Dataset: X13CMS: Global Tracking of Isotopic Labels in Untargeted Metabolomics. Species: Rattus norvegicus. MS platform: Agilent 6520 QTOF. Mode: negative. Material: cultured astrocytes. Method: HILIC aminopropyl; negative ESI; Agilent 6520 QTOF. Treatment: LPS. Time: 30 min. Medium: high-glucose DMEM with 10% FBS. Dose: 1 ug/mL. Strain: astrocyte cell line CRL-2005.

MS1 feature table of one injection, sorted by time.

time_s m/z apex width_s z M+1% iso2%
1310 874.290 5.4e3 25 - - -
1310 872.294 4.1e3 24 - - -
1310 554.544 4.0e3 39 - - -
1310 878.289 3.8e3 33 - - -
1310 880.292 2.8e3 23 - - -
1311 684.440 4.7e3 34 1 29 -
1311 742.397 3.6e3 22 - - -
1311 646.471 3.2e3 8 - - -
1311 680.441 2.6e3 38 - - -
1311 704.424 2.5e3 13 1 67 -
1311 622.486 4.7e3 50 - - -
1311 652.479 2.5e3 7 - - -
1312 224.818 8.2e3 86 - - -
1312 360.702 7.2e3 61 - - -
1312 890.264 5.0e3 40 - - -
1312 414.667 3.1e3 40 - - -
1312 744.398 2.6e3 16 - - -
1314 624.483 7.9e3 44 1 15 -
1314 490.595 7.3e3 52 - - -
1314 628.477 5.2e3 47 - - -
1314 356.709 4.0e3 61 - - -
1314 686.430 3.4e3 36 - - -
1314 496.587 3.4e3 47 - - -
1314 888.271 3.1e3 43 - - -
1315 492.592 9.1e3 52 - - -
1315 358.705 8.0e3 64 - - -
1315 228.812 6.1e3 85 - - -
1316 494.590 6.9e3 50 - - -
1316 716.398 3.0e3 9 - - -
1316 654.455 2.8e3 10 - - -
1317 626.480 7.1e3 48 - - -
1317 892.262 4.7e3 37 - - -
1317 906.240 4.1e3 52 - - -
1317 894.264 3.5e3 37 - - -
1317 488.599 2.5e3 54 - - -
1317 194.048 2.4e3 66 - - -
1318 570.520 4.4e3 66 - - -
1318 758.372 3.1e3 41 - - -
1318 896.267 2.5e3 22 - - -
1319 362.700 4.0e3 52 - - -
